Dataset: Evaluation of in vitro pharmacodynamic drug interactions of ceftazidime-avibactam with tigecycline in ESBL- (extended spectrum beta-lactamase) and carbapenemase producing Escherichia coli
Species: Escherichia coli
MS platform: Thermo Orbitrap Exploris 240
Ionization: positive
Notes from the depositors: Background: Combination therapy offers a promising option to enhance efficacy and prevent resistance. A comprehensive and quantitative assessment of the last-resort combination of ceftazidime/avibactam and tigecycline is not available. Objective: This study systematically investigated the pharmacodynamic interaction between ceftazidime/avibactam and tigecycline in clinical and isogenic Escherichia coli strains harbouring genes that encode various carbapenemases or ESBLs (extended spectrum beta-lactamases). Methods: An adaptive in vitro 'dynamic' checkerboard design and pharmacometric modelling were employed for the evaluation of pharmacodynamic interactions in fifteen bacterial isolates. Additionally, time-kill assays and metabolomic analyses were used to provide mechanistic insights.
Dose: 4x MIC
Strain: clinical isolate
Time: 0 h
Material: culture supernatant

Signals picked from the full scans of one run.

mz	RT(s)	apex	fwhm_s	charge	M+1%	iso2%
311.1347	588	6.7e5	8	-	-	-
288.2028	589	3.4e6	9	1	19	-
203.1025	589	2.3e6	9	-	-	-
427.1818	589	1.4e6	6	1	14	-
536.3184	589	1.1e6	9	1	30	-
512.2543	589	1.0e6	30	-	-	-
274.1396	589	9.1e5	11	1	18	-
243.1450	589	7.2e5	17	-	-	-
626.3131	590	1.4e6	12	1	27	-
303.1660	591	1.7e6	8	1	18	-
304.1500	591	1.4e6	8	1	12	-
598.3186	591	9.2e5	10	1	39	-
617.3607	591	8.6e5	9	1	39	-
287.1346	591	6.5e5	11	-	-	-
104.0705	592	5.3e6	10	-	-	-
465.2010	592	2.6e6	9	1	24	-
246.1447	592	2.5e6	10	-	-	-
529.2498	592	7.6e5	6	-	-	-
161.0919	593	3.6e6	9	-	-	-
616.2927	593	1.7e6	8	1	32	-
275.1235	593	6.8e5	13	-	-	-
459.2445	593	6.7e5	9	-	-	-
334.1605	594	4.5e6	8	1	16	-
265.0851	594	4.2e6	7	1	10	5
261.1443	594	8.9e5	14	-	-	-
201.1232	594	8.1e5	12	-	-	-
473.1875	594	7.3e5	12	1	18	-
76.0391	594	3.9e6	5	-	-	-
298.1870	594	2.1e6	12	1	15	-
274.1758	594	1.2e6	19	1	20	13
370.1581	594	1.2e6	11	-	-	-
410.1918	594	8.0e5	7	-	-	-
286.1591	594	7.8e5	6	-	-	-
70.0650	595	5.7e6	64	-	-	-
376.1711	595	3.3e6	8	1	17	-
74.0599	595	2.2e6	24	-	-	-
102.0548	595	1.6e6	8	-	-	-
468.2084	596	1.7e6	8	1	25	-
287.1478	596	1.5e6	8	-	-	-
533.2323	596	6.4e5	19	-	-	-
186.1235	597	3.9e6	11	2	20	-
390.1867	597	2.8e6	10	1	22	-
483.2555	597	1.9e6	9	1	21	-
437.2502	597	1.1e6	9	1	27	-
274.1869	597	6.8e5	9	-	-	-
594.2975	597	6.0e5	9	1	35	-
408.1762	598	2.0e6	8	1	21	-
148.0603	598	1.5e6	6	-	-	-
423.2599	599	5.9e6	15	1	24	3
161.0919	599	3.7e6	4	-	-	-
269.1103	599	2.2e6	7	-	-	-
291.1424	599	1.9e6	8	1	19	-
269.1510	599	1.6e6	12	-	-	-
488.3074	599	1.0e6	8	1	20	-
304.2995	599	8.6e5	107	-	-	-
104.0705	601	4.8e6	13	-	-	-
170.0922	601	1.7e6	17	1	11	-
284.1713	602	1.8e6	9	1	13	-
86.0964	604	4.7e6	9	-	-	-
493.2501	604	4.2e6	6	1	20	-
148.0603	604	2.3e6	6	-	-	-
248.1259	604	1.5e6	6	-	-	-
72.0794	604	1.2e6	9	-	-	-
258.1559	604	7.0e5	10	-	-	-
446.2969	605	2.6e6	22	1	23	-
580.2818	605	7.8e5	6	1	32	107
515.2321	605	6.2e5	8	-	-	-
475.2394	606	2.2e6	18	1	22	7
473.2238	606	7.6e5	10	-	-	-
269.1131	607	4.5e6	7	1	15	-
304.1500	607	6.9e5	10	-	-	-
244.1655	607	6.3e5	7	-	-	-
458.2969	607	5.8e5	11	-	-	-
190.1185	607	3.1e6	7	1	8	-
291.0972	607	2.0e6	9	1	18	-
237.1344	607	7.5e5	6	-	-	-
357.2333	607	5.7e5	6	-	-	-
414.2092	608	2.1e6	6	1	15	-
87.0551	608	1.7e6	7	-	-	-
256.1423	608	1.1e6	7	-	-	-
403.2185	608	7.5e5	6	-	-	-
751.3718	609	1.9e6	7	1	32	13
515.2567	609	9.3e5	6	-	-	-
260.1239	609	7.7e5	8	-	-	-
497.2461	609	6.6e5	6	-	-	-
587.2598	610	3.5e6	8	1	35	-
179.1284	610	1.6e6	9	2	22	-
175.1076	610	1.4e6	9	-	-	-
83.0602	610	1.4e6	9	-	-	-
358.2464	610	9.3e5	7	-	-	-
388.1350	610	7.1e5	5	-	-	-
329.1817	610	6.6e5	15	-	-	-
561.7980	611	1.3e6	10	2	67	-
110.0712	611	8.6e5	7	-	-	-
112.0868	611	6.3e5	23	-	-	-
191.1025	612	3.9e6	9	1	7	-
345.2494	612	2.3e6	9	1	16	-
410.1556	612	5.9e5	6	-	-	-
88.0392	613	5.4e6	8	1	4	-
270.1578	613	4.1e6	16	-	-	-
251.1501	613	3.5e6	19	1	16	-
156.0767	613	3.2e6	16	1	8	-
457.2402	613	1.8e6	10	-	-	-
67.2906	613	7.3e5	16	-	-	-
376.1826	613	6.3e5	8	-	-	-
384.1875	614	5.0e6	10	1	15	-
270.1810	614	2.6e6	12	1	12	-
513.3138	614	8.4e5	7	1	24	-
354.2133	614	7.3e5	8	-	-	-
216.0866	614	6.3e5	9	-	-	-
525.3389	615	2.6e6	29	1	30	-
390.1868	615	1.9e6	7	1	20	-
346.0545	615	9.7e5	7	-	-	-
122.0834	615	8.9e5	11	-	-	-
331.1610	615	8.6e5	9	-	-	-
568.2719	616	3.2e6	19	1	30	-
86.0963	618	6.2e6	54	-	-	-
90.0548	618	4.4e6	5	-	-	-
104.0705	618	4.3e6	44	-	-	-
272.1350	618	3.7e6	9	1	11	-
484.2032	618	6.9e5	9	-	-	-
333.1054	618	5.8e5	7	-	-	-
291.1424	619	1.5e6	11	-	-	-
76.0392	619	1.0e6	39	-	-	-
412.1841	619	9.4e5	10	-	-	-
516.3133	619	1.8e6	8	1	26	-
555.2290	619	1.3e6	7	1	33	-
537.2660	619	9.9e5	8	1	28	-
568.2600	619	6.5e5	6	-	-	-
502.2502	620	2.7e6	7	1	25	-
246.1102	620	1.8e6	9	-	-	-
343.1722	620	7.1e5	9	-	-	-
148.0603	620	6.6e5	8	-	-	-
578.2661	621	2.0e6	7	1	27	-
489.2187	621	1.9e6	8	1	25	-
70.0638	621	1.5e6	10	-	-	-
267.0950	621	1.2e6	9	1	13	-
515.2818	621	1.2e6	7	1	24	-
591.2974	621	8.4e5	7	1	37	-
755.3555	622	1.1e6	9	1	43	12
536.3074	622	1.1e6	7	1	34	-
233.9558	622	9.0e5	6	-	-	-
356.1425	622	7.2e5	9	-	-	-
150.0582	623	3.8e6	5	-	-	-
403.2187	623	6.0e5	15	-	-	-
166.0861	624	6.7e6	40	1	11	-
318.1657	624	9.9e5	7	1	15	-
237.9629	624	6.4e5	6	-	-	-
118.0861	625	6.2e6	42	-	-	-
256.1654	625	2.4e6	8	1	15	-
120.0806	625	1.5e6	13	-	-	-
475.2395	625	1.3e6	7	1	23	-
100.0756	625	8.6e5	302	-	-	-
604.2817	625	8.1e5	13	-	-	-
199.0825	625	7.2e5	6	-	-	-
276.1075	626	4.0e6	6	1	13	-
72.0806	626	3.5e6	11	-	-	-
428.2104	626	5.9e5	9	2	44	-
191.1025	627	2.2e6	6	1	8	-
323.1842	627	1.6e6	7	1	8	-
517.2864	627	1.2e6	7	1	27	-
428.2866	627	1.0e6	16	1	26	-
409.2555	627	7.4e5	7	1	21	-
106.0497	628	5.7e6	10	-	-	-
244.1290	628	3.6e6	8	-	-	-
258.1559	628	9.4e5	7	-	-	-
173.0919	628	8.5e5	12	-	-	-
290.1232	628	8.0e5	12	1	18	-
411.2349	628	6.8e5	6	2	33	-
322.1969	628	6.4e5	7	-	-	-
608.2643	628	5.7e5	8	-	-	-
586.2824	629	3.2e6	10	1	26	5
227.6548	629	1.5e6	15	2	31	-
372.1875	629	1.2e6	8	1	15	-
460.2331	629	6.1e5	9	1	19	-
231.0974	630	4.7e6	6	1	9	-
168.0766	630	4.7e6	10	1	7	-
229.1294	630	2.0e6	8	1	8	-
485.2349	630	7.1e5	16	1	23	-
90.0548	631	4.8e6	14	-	-	-
150.0581	631	3.8e6	10	-	-	-
244.1655	631	8.4e5	8	-	-	-
387.1984	631	6.1e5	6	-	-	-
506.2240	631	5.8e5	8	-	-	-
227.1025	632	3.1e6	15	1	14	-
192.0865	632	7.2e5	12	-	-	-
147.0762	632	3.5e6	6	1	5	-
237.0902	632	3.2e6	9	-	-	-
311.1235	632	2.8e6	6	1	15	-
293.1129	632	1.7e6	6	1	17	-
467.2608	632	1.6e6	8	1	21	-
186.1235	632	1.3e6	8	-	-	-
230.1497	632	1.1e6	8	1	12	-
203.1025	633	1.5e6	8	-	-	-
520.2759	633	1.1e6	13	1	28	-
230.1134	633	9.7e5	7	1	15	-
346.1605	633	7.1e5	7	-	-	-
90.0548	634	4.8e6	6	-	-	-
72.0806	634	3.6e6	3	-	-	-
123.0843	634	2.1e6	25	-	-	-
